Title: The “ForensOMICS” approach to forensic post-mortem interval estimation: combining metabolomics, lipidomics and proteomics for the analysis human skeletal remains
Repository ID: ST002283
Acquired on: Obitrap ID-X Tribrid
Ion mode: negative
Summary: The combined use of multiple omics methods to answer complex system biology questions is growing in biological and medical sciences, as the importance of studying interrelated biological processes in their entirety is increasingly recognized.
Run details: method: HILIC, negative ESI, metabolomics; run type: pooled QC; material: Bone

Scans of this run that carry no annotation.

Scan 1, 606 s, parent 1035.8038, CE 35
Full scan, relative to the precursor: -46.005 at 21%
1) 109.9811  44
2) 114.9247  48
3) 115.0516  45
4) 136.8543  52
5) 153.1550  68
6) 216.9147  66
7) 231.0342  84
8) 328.4055  78
9) 377.7955  87
10) 416.4092  83
11) 493.6750  74
12) 754.8732  100

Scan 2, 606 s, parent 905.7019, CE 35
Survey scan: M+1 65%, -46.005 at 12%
1) 96.9905  45
2) 126.0914  63
3) 145.8434  63
4) 155.1302  66
5) 192.0749  81
6) 332.3101  83
7) 361.7527  86
8) 372.3459  77
9) 548.0319  88
10) 588.2350  80
11) 674.4120  81
12) 695.7717  88
13) 856.0626  100

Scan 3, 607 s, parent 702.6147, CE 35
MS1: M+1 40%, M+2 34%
1) 114.9637  25
2) 137.0035  21
3) 216.1246  21
4) 324.3047  25
5) 368.4229  19
6) 702.6182  100

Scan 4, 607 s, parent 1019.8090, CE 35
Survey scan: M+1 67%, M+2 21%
1) 149.0324  81
2) 151.9262  78
3) 198.8407  81
4) 266.2640  86
5) 289.8446  88
6) 316.1796  100
7) 376.2301  91
8) 807.9384  100

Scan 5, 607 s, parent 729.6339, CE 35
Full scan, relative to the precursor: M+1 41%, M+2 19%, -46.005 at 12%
1) 83.8997  70
2) 206.9602  98
3) 223.1063  77
4) 240.7802  79
5) 243.1616  91
6) 255.2793  87
7) 364.3297  87
8) 365.8611  94
9) 418.1300  100
10) 492.1302  86
11) 692.2883  93

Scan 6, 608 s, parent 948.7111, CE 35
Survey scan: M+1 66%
1) 101.0343  44
2) 201.8926  67
3) 220.8023  70
4) 320.3277  72
5) 339.2478  76
6) 378.2110  82
7) 428.1465  100
8) 435.3134  75
9) 820.5788  92

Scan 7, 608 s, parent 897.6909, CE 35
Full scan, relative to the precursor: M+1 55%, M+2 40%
1) 99.8757  38
2) 123.9110  64
3) 126.9315  51
4) 130.8492  50
5) 131.9154  58
6) 196.1378  65
7) 267.8287  73
8) 288.3158  74
9) 551.9407  83
10) 779.4539  81
11) 851.5750  100

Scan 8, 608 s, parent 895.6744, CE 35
1) 103.1238  8
2) 107.0370  8
3) 115.8503  9
4) 130.9787  10
5) 151.9193  12
6) 171.1935  12
7) 234.1550  16
8) 330.3614  13
9) 342.3617  14
10) 474.0341  15
11) 519.3976  16
12) 827.4313  19
13) 849.5727  100

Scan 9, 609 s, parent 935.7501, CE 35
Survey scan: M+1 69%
1) 226.7467  77
2) 350.3818  87
3) 429.9849  76
4) 461.1252  87
5) 599.4402  100
6) 806.0648  87
7) 832.1419  81

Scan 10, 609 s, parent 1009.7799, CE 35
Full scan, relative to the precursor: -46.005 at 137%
1) 109.8658  52
2) 178.9537  80
3) 225.1274  75
4) 242.2081  77
5) 246.8249  89
6) 249.9945  77
7) 292.8153  93
8) 299.9873  88
9) 520.5054  90
10) 525.4751  100

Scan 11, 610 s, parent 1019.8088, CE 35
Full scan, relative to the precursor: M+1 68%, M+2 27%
1) 105.9337  47
2) 115.0400  70
3) 120.1193  59
4) 157.8451  69
5) 296.9147  81
6) 308.0593  95
7) 318.7808  79
8) 358.1597  79
9) 701.8836  90
10) 910.4927  100

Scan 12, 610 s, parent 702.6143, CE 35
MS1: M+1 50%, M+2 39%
1) 107.5145  6
2) 173.4059  100
3) 338.5135  6
4) 353.4826  7
5) 359.2055  8
6) 702.6172  40

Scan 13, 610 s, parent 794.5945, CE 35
1) 89.0672  8
2) 95.0758  7
3) 100.9329  82
4) 108.9287  8
5) 114.9100  8
6) 115.9199  67
7) 152.9361  11
8) 158.9746  100
9) 169.1203  13
10) 272.1446  12
11) 390.8945  14
12) 496.3781  14

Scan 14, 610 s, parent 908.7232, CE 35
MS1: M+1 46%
1) 98.9254  42
2) 152.1406  67
3) 415.1516  93
4) 685.1163  100
5) 806.6197  84
6) 874.7784  87

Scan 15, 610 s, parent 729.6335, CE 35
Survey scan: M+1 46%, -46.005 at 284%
1) 83.2238  5
2) 89.5564  6
3) 117.5840  4
4) 173.4065  100
5) 184.1863  5
6) 191.6679  6
7) 193.5881  5
8) 210.3343  4
9) 505.7040  5

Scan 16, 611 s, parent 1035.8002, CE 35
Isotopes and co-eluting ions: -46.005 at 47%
1) 127.9156  67
2) 135.8739  65
3) 159.9005  95
4) 180.0366  86
5) 201.1447  84
6) 249.1973  99
7) 274.8546  92
8) 778.9766  92
9) 1007.8336  100

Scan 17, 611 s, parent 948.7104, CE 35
1) 107.9691  69
2) 130.9134  59
3) 131.9785  67
4) 148.1910  77
5) 148.9935  67
6) 157.9845  73
7) 259.9312  92
8) 314.7785  99
9) 408.7599  86
10) 431.9986  99
11) 520.9982  93
12) 598.1067  91
13) 637.0525  100
14) 885.9237  100

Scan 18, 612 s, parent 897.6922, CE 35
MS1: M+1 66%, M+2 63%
1) 99.9825  57
2) 188.1476  100
3) 193.9313  98
4) 234.2188  92
5) 237.7811  99
6) 248.7494  84
7) 543.9070  90

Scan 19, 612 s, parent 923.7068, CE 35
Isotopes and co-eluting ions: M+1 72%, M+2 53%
1) 107.9115  43
2) 122.9172  42
3) 143.8188  46
4) 217.2371  63
5) 310.1603  61
6) 317.6630  59
7) 416.8454  62
8) 522.4030  74
9) 743.6117  100
10) 745.6035  82

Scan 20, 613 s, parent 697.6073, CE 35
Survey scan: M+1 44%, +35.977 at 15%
1) 129.9021  76
2) 150.8266  79
3) 153.1628  80
4) 274.7232  81
5) 276.2184  92
6) 292.9128  100
7) 341.3906  84
8) 407.2674  85
9) 548.8026  84
10) 609.9476  87

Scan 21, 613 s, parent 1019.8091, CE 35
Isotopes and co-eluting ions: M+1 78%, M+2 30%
1) 103.9972  47
2) 237.7755  75
3) 314.9355  82
4) 373.8257  100
5) 666.4329  84
6) 670.7450  99

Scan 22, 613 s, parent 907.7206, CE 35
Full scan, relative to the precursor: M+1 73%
1) 99.9464  38
2) 108.0423  46
3) 119.0326  48
4) 135.9142  53
5) 152.8283  53
6) 164.1488  59
7) 245.2775  70
8) 323.1724  70
9) 382.1692  77
10) 633.7512  100
11) 658.6978  89
12) 804.2527  73
13) 808.0624  72
14) 862.6252  88

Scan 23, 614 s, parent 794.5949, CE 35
1) 100.9330  63
2) 114.9291  10
3) 115.9201  40
4) 158.9746  100
5) 173.9392  14
6) 198.9193  14
7) 327.7144  15
8) 393.2874  16
9) 420.3422  17
10) 426.8898  16
11) 565.9907  17
12) 668.6667  17
13) 713.3917  17
14) 748.6077  22

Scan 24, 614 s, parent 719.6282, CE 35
1) 152.8486  15
2) 319.0163  19
3) 449.0397  17
4) 566.1923  17
5) 627.5226  63
6) 655.5546  23
7) 673.5659  100

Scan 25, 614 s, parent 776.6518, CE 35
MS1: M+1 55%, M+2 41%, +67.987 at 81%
1) 103.0890  9
2) 105.8694  10
3) 180.0782  12
4) 402.3203  40
5) 445.6668  19
6) 740.6741  100
7) 776.6517  26

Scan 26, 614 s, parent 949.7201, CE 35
1) 97.1127  41
2) 109.9714  40
3) 121.0155  60
4) 126.8779  45
5) 211.9289  68
6) 219.1173  75
7) 221.0339  70
8) 477.5682  100
9) 549.9559  82
10) 745.4825  96
11) 802.4764  88
12) 878.2051  94
13) 916.0385  82

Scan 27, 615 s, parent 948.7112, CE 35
1) 103.9934  41
2) 113.0269  50
3) 249.0097  78
4) 252.2896  71
5) 275.2393  68
6) 333.3152  76
7) 409.1180  77
8) 690.9213  89
9) 776.6630  100
10) 866.5278  86

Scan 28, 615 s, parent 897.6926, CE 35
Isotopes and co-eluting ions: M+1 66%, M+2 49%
1) 184.0145  52
2) 201.9329  59
3) 218.0925  70
4) 326.8751  67
5) 393.8200  60
6) 402.7077  65
7) 766.2052  75
8) 826.0479  76
9) 840.9144  78
10) 851.5777  100

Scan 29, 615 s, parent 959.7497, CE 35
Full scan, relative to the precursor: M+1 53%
1) 102.9827  48
2) 104.0743  45
3) 118.1558  56
4) 162.9596  72
5) 169.1936  73
6) 180.9921  92
7) 366.7247  85
8) 439.0005  100
9) 551.2264  92
10) 634.0390  90
11) 678.1141  90

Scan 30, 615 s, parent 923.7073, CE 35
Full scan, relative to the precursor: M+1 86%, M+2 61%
1) 104.9861  47
2) 170.0907  68
3) 205.0634  61
4) 216.0018  66
5) 271.3268  75
6) 447.2476  66
7) 517.8381  68
8) 699.6807  74
9) 701.2919  73
10) 745.6075  100
11) 890.9270  79
12) 918.4039  78

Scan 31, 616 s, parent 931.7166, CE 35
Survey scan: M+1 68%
1) 131.9186  12
2) 150.1839  12
3) 158.9349  12
4) 540.1941  17
5) 777.5502  44
6) 795.5601  100
7) 867.6022  24

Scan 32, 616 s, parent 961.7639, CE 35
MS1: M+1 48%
1) 105.0529  58
2) 132.8444  63
3) 132.9047  66
4) 142.1413  68
5) 196.2322  76
6) 196.8024  93
7) 202.0501  83
8) 212.0862  76
9) 263.8752  94
10) 277.7473  77
11) 298.1964  86
12) 365.0328  87
13) 845.6475  100

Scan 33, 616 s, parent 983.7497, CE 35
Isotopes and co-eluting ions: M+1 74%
1) 140.0795  79
2) 161.0169  74
3) 190.9148  83
4) 198.8847  81
5) 269.2873  100
6) 662.7261  96
7) 847.6160  98

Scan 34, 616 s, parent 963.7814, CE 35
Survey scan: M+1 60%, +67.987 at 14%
1) 109.0169  23
2) 141.1507  30
3) 144.9578  26
4) 284.1605  39
5) 344.3115  39
6) 458.5374  37
7) 632.7999  41
8) 701.8597  39
9) 795.5586  100

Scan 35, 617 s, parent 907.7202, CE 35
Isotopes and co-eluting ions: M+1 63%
1) 96.0674  46
2) 263.2641  83
3) 362.7894  94
4) 363.1992  88
5) 411.9333  96
6) 500.6808  85
7) 579.5097  100

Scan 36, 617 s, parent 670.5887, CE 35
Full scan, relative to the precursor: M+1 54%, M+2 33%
1) 131.8575  80
2) 344.2478  99
3) 521.7769  90
4) 621.3619  100

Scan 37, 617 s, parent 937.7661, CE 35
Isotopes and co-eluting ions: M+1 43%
1) 223.0399  5
2) 276.8210  7
3) 278.6969  6
4) 294.0698  6
5) 311.7380  6
6) 344.1928  7
7) 360.1909  6
8) 467.9052  6
9) 521.8217  7
10) 590.6598  7
11) 595.2617  7
12) 759.5222  12
13) 891.6197  100
14) 905.0140  8

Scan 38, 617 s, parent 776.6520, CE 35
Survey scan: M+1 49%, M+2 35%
1) 90.9791  14
2) 107.0820  24
3) 119.9178  22
4) 132.9697  26
5) 146.1364  24
6) 228.2296  29
7) 236.9922  32
8) 244.9115  32
9) 327.2780  31
10) 333.3770  33
11) 380.8965  35
12) 699.0424  35
13) 740.6725  100
14) 768.3865  42

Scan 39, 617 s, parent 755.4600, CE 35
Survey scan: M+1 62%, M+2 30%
1) 111.8532  5
2) 144.9939  7
3) 243.0927  7
4) 315.2395  8
5) 338.0313  8
6) 339.0363  7
7) 353.9143  8
8) 540.9282  8
9) 547.6367  7
10) 577.3575  100
11) 619.4055  43
12) 620.6675  7
13) 709.4544  94
14) 738.3577  8

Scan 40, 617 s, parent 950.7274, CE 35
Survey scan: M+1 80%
1) 97.9530  45
2) 111.0441  67
3) 122.0852  65
4) 152.8347  77
5) 154.0306  83
6) 157.0374  82
7) 174.1342  67
8) 336.7809  88
9) 402.1530  92
10) 830.6863  94
11) 943.4413  100

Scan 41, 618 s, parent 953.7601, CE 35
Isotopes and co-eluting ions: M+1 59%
1) 98.9359  56
2) 102.8814  63
3) 107.0175  55
4) 124.9723  69
5) 175.0818  82
6) 344.8179  100
7) 457.7637  93
8) 712.7004  100
9) 840.2285  98

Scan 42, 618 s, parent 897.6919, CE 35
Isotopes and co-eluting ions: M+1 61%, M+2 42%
1) 102.9817  20
2) 133.9172  20
3) 152.9281  24
4) 195.7959  25
5) 257.9889  27
6) 267.1945  27
7) 275.8583  25
8) 492.9693  26
9) 493.0107  27
10) 661.0269  29
11) 702.5416  29
12) 704.9897  34
13) 761.5220  32
14) 851.5766  100

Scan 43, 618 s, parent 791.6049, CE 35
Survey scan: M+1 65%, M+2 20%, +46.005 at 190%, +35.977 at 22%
1) 162.1358  7
2) 199.1142  14
3) 236.9443  7
4) 304.0256  7
5) 341.3171  7
6) 343.8691  7
7) 362.4342  7
8) 444.3254  8
9) 627.5184  33
10) 655.5499  100
11) 689.7712  8
12) 699.5638  11
13) 745.4022  12
14) 745.5980  51

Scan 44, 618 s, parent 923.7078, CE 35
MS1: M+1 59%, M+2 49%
1) 99.0091  25
2) 120.8665  31
3) 141.1223  36
4) 145.0289  39
5) 149.9200  49
6) 180.9246  39
7) 245.8060  45
8) 270.2794  44
9) 346.0008  53
10) 370.7311  47
11) 511.6125  48
12) 744.6053  59
13) 745.6060  100
14) 877.7013  61

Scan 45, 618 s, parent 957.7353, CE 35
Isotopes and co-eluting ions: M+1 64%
1) 96.8650  12
2) 133.1114  15
3) 158.0974  20
4) 168.9987  18
5) 210.7809  19
6) 228.8920  19
7) 490.4133  22
8) 514.0172  23
9) 515.6044  24
10) 779.5351  48
11) 821.5872  30
12) 911.6479  100

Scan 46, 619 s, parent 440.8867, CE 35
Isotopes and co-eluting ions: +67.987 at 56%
1) 105.0666  6
2) 106.8716  5
3) 111.0720  6
4) 146.9605  31
5) 149.1082  5
6) 162.1595  6
7) 174.9551  100
8) 304.9124  82
9) 338.0930  6

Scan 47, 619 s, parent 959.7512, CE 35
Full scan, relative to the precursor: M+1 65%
1) 109.0938  26
2) 112.0375  39
3) 115.8547  36
4) 119.0104  43
5) 170.8577  42
6) 181.9730  48
7) 225.9676  45
8) 275.8070  48
9) 281.2466  100
10) 310.7912  50
11) 391.0539  53
12) 409.3243  51
13) 913.6451  59

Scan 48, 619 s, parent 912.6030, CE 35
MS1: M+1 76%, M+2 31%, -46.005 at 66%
1) 122.8432  3
2) 126.9556  3
3) 128.8245  2
4) 148.1674  3
5) 154.8611  3
6) 480.2874  4
7) 575.6346  4
8) 670.0591  4
9) 776.5472  21
10) 866.5972  100

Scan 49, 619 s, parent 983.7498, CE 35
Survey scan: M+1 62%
1) 123.1208  38
2) 215.0054  58
3) 271.1261  55
4) 300.7960  55
5) 326.8721  72
6) 336.2523  55
7) 481.3799  67
8) 937.6651  100

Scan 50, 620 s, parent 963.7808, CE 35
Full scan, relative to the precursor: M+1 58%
1) 123.8662  33
2) 173.2091  37
3) 222.9806  42
4) 249.8271  45
5) 257.7650  43
6) 289.9755  53
7) 493.0572  50
8) 541.6885  49
9) 603.9697  48
10) 695.8813  53
11) 795.5614  100

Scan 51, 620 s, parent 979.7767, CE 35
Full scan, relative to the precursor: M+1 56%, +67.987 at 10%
1) 164.0337  8
2) 193.8875  8
3) 222.2652  10
4) 361.0454  9
5) 405.4776  10
6) 418.7452  9
7) 623.4176  9
8) 719.0106  9
9) 773.2672  11
10) 801.5715  14
11) 845.3978  11
12) 933.6670  100

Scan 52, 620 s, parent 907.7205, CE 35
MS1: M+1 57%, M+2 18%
1) 95.0646  45
2) 105.1190  43
3) 127.0597  66
4) 182.0442  77
5) 280.9729  82
6) 282.9282  77
7) 535.4651  93
8) 601.8148  79
9) 641.7610  100
10) 676.7096  81
11) 690.7059  82

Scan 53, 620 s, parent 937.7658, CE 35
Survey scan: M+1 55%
1) 136.0087  4
2) 140.9826  5
3) 186.1823  5
4) 197.2163  5
5) 209.8360  4
6) 223.0688  4
7) 263.3099  4
8) 284.1362  5
9) 413.2559  5
10) 485.1821  6
11) 544.9319  6
12) 636.3380  6
13) 759.5237  11
14) 891.6202  100

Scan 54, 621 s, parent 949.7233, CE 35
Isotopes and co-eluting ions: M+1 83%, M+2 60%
1) 97.0867  40
2) 104.0698  43
3) 188.7952  80
4) 363.6993  85
5) 404.8284  91
6) 448.1167  86
7) 460.8092  84
8) 544.6078  95
9) 716.4376  98
10) 727.0147  100
11) 751.9198  89

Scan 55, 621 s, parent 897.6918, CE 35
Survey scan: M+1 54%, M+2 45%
1) 240.8641  78
2) 241.8425  87
3) 274.7278  87
4) 275.7616  91
5) 386.7755  89
6) 609.4350  100

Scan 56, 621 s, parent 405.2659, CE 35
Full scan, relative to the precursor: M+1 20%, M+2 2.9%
1) 66.9134  5
2) 101.8686  5
3) 102.8908  5
4) 189.1305  5
5) 189.9062  6
6) 207.1422  6
7) 251.9585  6
8) 314.2579  7
9) 331.2656  8
10) 332.2686  100
11) 360.2644  9

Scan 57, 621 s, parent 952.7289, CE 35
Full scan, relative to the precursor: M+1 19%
1) 97.0461  48
2) 107.1203  59
3) 119.1118  66
4) 139.0043  72
5) 373.4313  100
6) 460.0274  88
7) 464.3183  92
8) 489.1945  84
9) 543.1923  85
10) 552.3599  82

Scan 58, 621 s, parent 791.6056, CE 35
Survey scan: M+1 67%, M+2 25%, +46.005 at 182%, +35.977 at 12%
1) 156.1846  8
2) 235.7317  9
3) 253.8189  8
4) 302.1939  10
5) 369.0321  9
6) 386.8617  10
7) 416.5088  10
8) 476.8947  10
9) 627.5179  44
10) 655.5502  100
11) 699.5566  14
12) 713.3192  9
13) 745.3978  16
14) 745.6002  93

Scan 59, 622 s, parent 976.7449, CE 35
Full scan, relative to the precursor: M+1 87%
1) 121.0945  62
2) 135.0691  65
3) 142.9834  74
4) 155.0692  67
5) 190.0279  81
6) 225.8657  72
7) 259.9271  73
8) 260.8671  81
9) 340.9440  82
10) 400.1255  84
11) 624.7493  86
12) 641.3107  79
13) 653.7926  94
14) 950.9044  100

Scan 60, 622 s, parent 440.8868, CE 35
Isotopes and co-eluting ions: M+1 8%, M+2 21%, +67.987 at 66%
1) 115.1413  6
2) 146.9603  37
3) 174.9551  100
4) 264.1192  6
5) 267.2132  7
6) 300.1041  7
7) 304.9127  92
8) 315.7213  7
9) 346.4252  7
10) 427.1743  6

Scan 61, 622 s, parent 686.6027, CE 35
1) 88.9275  15
2) 106.9855  17
3) 161.9769  14
4) 168.8570  16
5) 183.0228  14
6) 268.1988  15
7) 508.3236  100
8) 640.4226  56

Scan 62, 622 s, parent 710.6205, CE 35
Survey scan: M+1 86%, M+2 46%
1) 119.0167  92
2) 177.0716  100
3) 210.2614  99
4) 222.8901  96
5) 239.0793  97
6) 257.7341  90
7) 285.7791  98

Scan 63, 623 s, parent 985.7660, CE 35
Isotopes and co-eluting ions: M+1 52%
1) 108.9302  57
2) 111.9629  59
3) 131.1640  62
4) 135.8230  58
5) 179.0138  73
6) 217.8840  73
7) 230.7923  78
8) 256.9647  87
9) 313.0621  78
10) 322.8842  95
11) 382.1282  86
12) 448.4292  96
13) 849.5773  93
14) 961.0171  100

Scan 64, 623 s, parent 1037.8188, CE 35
1) 144.8145  62
2) 165.0887  68
3) 166.1303  62
4) 180.9834  68
5) 224.8400  92
6) 238.1493  73
7) 286.2066  75
8) 354.7277  89
9) 398.7036  77
10) 404.0001  75
11) 426.8416  86
12) 616.7478  100
13) 764.5509  98
14) 839.7375  92

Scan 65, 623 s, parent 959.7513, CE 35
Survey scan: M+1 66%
1) 221.7684  11
2) 270.0265  11
3) 281.2470  100
4) 293.2107  50
5) 308.8018  13
6) 362.0994  14
7) 466.2961  12
8) 502.2090  13
9) 620.4717  11
10) 695.6426  13
11) 733.6318  12
12) 785.7184  13
13) 823.5876  22
14) 836.6336  13

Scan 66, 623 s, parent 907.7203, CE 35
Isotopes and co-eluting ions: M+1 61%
1) 105.1001  47
2) 119.8390  47
3) 151.0764  56
4) 232.7994  61
5) 276.2991  59
6) 378.1647  60
7) 410.1599  66
8) 425.3871  68
9) 457.8279  65
10) 473.7753  63
11) 668.2569  69
12) 862.6298  100

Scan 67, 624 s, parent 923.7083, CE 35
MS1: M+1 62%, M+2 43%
1) 115.1102  29
2) 132.8775  32
3) 145.8524  34
4) 220.2306  39
5) 282.7926  45
6) 485.5709  53
7) 569.4248  44
8) 743.6022  61
9) 744.6005  71
10) 745.6045  100
11) 877.7024  50

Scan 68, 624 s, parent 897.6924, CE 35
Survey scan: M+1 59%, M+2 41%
1) 121.0711  30
2) 133.0916  33
3) 167.1827  37
4) 168.7893  43
5) 194.1751  42
6) 398.1791  55
7) 617.4533  49
8) 851.5746  100

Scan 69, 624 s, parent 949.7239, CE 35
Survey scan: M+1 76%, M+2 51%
1) 274.9651  47
2) 281.2475  100
3) 408.9984  52
4) 426.0889  54
5) 455.8567  54
6) 705.6598  49
7) 925.9575  57

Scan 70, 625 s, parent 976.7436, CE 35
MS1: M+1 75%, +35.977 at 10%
1) 117.1588  53
2) 118.8986  55
3) 272.9005  77
4) 300.7085  75
5) 322.7410  85
6) 342.7540  81
7) 368.7306  100
8) 473.7395  86
9) 523.0068  75
10) 587.7375  90
11) 799.8120  84
12) 812.0617  88
13) 957.0797  83

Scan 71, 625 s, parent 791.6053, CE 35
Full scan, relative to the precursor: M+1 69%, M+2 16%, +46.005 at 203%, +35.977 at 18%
1) 95.1272  3
2) 100.1244  4
3) 135.9284  4
4) 142.8879  5
5) 174.2269  5
6) 205.8092  7
7) 261.2026  5
8) 302.3190  8
9) 486.7295  6
10) 627.5176  27
11) 655.5502  100
12) 699.5582  9
13) 745.4014  15
14) 745.5999  70

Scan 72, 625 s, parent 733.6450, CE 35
1) 84.0086  7
2) 188.8659  8
3) 203.1631  8
4) 264.0430  8
5) 297.8340  9
6) 310.2155  9
7) 392.3875  10
8) 397.1562  7
9) 555.3337  8
10) 565.2072  9
11) 627.5182  100
12) 648.6279  35
13) 687.4319  22
14) 687.5757  83

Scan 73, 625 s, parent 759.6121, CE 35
1) 105.8484  21
2) 112.9849  60
3) 123.0367  25
4) 124.0723  24
5) 218.0152  32
6) 223.8637  38
7) 287.9490  33
8) 449.3071  41
9) 453.8456  35
10) 469.8451  39
11) 609.2454  43
12) 627.5194  100
13) 713.6759  95
14) 759.6206  42

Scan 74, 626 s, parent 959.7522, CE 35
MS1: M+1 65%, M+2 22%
1) 126.1041  14
2) 147.8395  14
3) 158.1524  17
4) 206.7880  16
5) 275.1995  18
6) 281.2472  100
7) 284.6949  16
8) 293.2101  55
9) 293.2984  18
10) 469.0766  20
11) 555.3578  19
12) 618.0855  20
13) 697.6452  23
14) 782.4679  19

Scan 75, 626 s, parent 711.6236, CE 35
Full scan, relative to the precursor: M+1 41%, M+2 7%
1) 164.9799  91
2) 196.9534  86
3) 214.9916  83
4) 224.1385  77
5) 227.9673  77
6) 255.2882  91
7) 258.8767  82
8) 384.4525  88
9) 582.3070  100
10) 695.6547  98

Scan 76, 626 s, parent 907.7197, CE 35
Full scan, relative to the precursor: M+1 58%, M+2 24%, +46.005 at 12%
1) 101.8702  47
2) 118.9217  59
3) 134.1546  62
4) 135.0330  68
5) 156.8288  59
6) 208.9331  64
7) 464.3055  88
8) 537.5730  83
9) 548.3483  85
10) 565.4946  95
11) 567.5276  100
12) 631.0199  88
13) 638.0895  86
14) 854.9882  87

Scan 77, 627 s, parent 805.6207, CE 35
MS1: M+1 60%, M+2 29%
1) 100.9329  77
2) 115.9200  44
3) 130.9829  4
4) 158.9746  77
5) 164.8533  4
6) 330.9380  4
7) 604.5209  4
8) 627.5143  7
9) 628.5212  33
10) 629.5215  50
11) 630.5216  98
12) 672.5273  7
13) 762.6174  100
14) 794.9348  4

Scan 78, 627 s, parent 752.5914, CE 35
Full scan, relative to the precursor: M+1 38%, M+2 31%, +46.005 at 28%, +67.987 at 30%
1) 91.9202  18
2) 102.9561  100
3) 109.0774  18
4) 112.9849  25
5) 121.9273  19
6) 140.8783  22
7) 170.0069  23
8) 195.2271  26
9) 282.3249  34
10) 300.1825  28
11) 313.2531  25
12) 370.8742  35
13) 574.0123  35
14) 706.4963  51

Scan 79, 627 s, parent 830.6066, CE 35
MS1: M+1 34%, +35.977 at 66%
1) 112.9849  100
2) 118.9650  12
3) 180.9726  17
4) 190.2449  13
5) 458.1854  17

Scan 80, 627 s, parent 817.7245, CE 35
1) 100.9011  36
2) 108.8459  43
3) 121.9416  46
4) 163.0780  53
5) 170.8686  59
6) 264.8193  71
7) 379.2213  67
8) 407.0450  70
9) 526.4218  68
10) 817.7234  100

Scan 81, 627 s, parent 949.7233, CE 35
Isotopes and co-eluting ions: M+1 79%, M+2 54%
1) 186.1299  50
2) 281.2466  100
3) 461.8944  55
4) 493.3940  52
5) 538.8962  55
6) 714.7959  53
7) 795.0710  60
8) 813.6312  55

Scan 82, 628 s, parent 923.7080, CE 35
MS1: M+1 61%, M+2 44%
1) 172.9335  30
2) 178.0436  30
3) 231.9990  32
4) 234.2689  31
5) 286.9618  31
6) 339.7733  40
7) 343.1477  36
8) 345.7852  30
9) 380.7391  42
10) 426.2868  38
11) 594.1234  30
12) 743.6052  59
13) 745.6078  100
14) 877.7038  38

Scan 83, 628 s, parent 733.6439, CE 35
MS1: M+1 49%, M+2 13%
1) 84.0085  20
2) 109.8975  6
3) 129.1684  5
4) 236.7697  9
5) 253.7508  8
6) 262.0278  8
7) 272.1880  8
8) 294.8985  8
9) 322.2155  8
10) 627.5185  100
11) 648.6280  39
12) 669.5682  12
13) 687.4298  24
14) 687.5754  96

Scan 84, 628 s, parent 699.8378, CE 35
1) 242.8206  80
2) 348.1674  100
3) 419.4301  81
4) 491.7780  77

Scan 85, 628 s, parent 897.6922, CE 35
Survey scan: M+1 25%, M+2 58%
1) 100.8517  19
2) 163.9947  33
3) 165.8603  31
4) 175.9104  35
5) 216.8981  32
6) 231.1286  40
7) 313.3892  39
8) 851.5753  100
9) 894.1808  37

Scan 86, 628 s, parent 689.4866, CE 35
1) 91.9864  38
2) 157.8261  37
3) 180.9995  43
4) 242.1066  38
5) 265.0731  36
6) 355.0936  38
7) 417.9172  42
8) 427.9467  40
9) 463.2865  69
10) 553.3370  86
11) 643.3845  100

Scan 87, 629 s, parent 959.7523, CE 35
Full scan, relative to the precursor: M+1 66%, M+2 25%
1) 109.8984  7
2) 117.0994  8
3) 166.9003  11
4) 281.2470  100
5) 289.3015  12
6) 293.2107  52
7) 515.1579  14
8) 625.4107  14
9) 927.9019  14
10) 932.8503  13

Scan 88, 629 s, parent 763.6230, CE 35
1) 112.9846  6
2) 609.5078  3
3) 627.5180  100
4) 699.5572  3
5) 701.5366  9
6) 717.5679  54

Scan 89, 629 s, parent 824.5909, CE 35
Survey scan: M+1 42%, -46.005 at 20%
1) 146.9603  49
2) 174.9551  79
3) 273.1167  8
4) 304.3012  9
5) 391.6765  9
6) 453.5028  9
7) 547.2939  9
8) 587.8721  11
9) 593.0685  9
10) 665.0335  10
11) 759.2458  9
12) 762.5071  10
13) 778.5370  100
14) 814.9373  9

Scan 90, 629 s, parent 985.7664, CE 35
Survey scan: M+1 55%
1) 160.9304  76
2) 298.9576  88
3) 315.7385  91
4) 340.8427  83
5) 413.7222  89
6) 460.7392  90
7) 931.0100  100
8) 940.9487  91
9) 951.8923  95

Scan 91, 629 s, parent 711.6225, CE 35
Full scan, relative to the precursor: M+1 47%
1) 235.0763  99
2) 235.0914  100
3) 309.7725  83
4) 453.9297  88
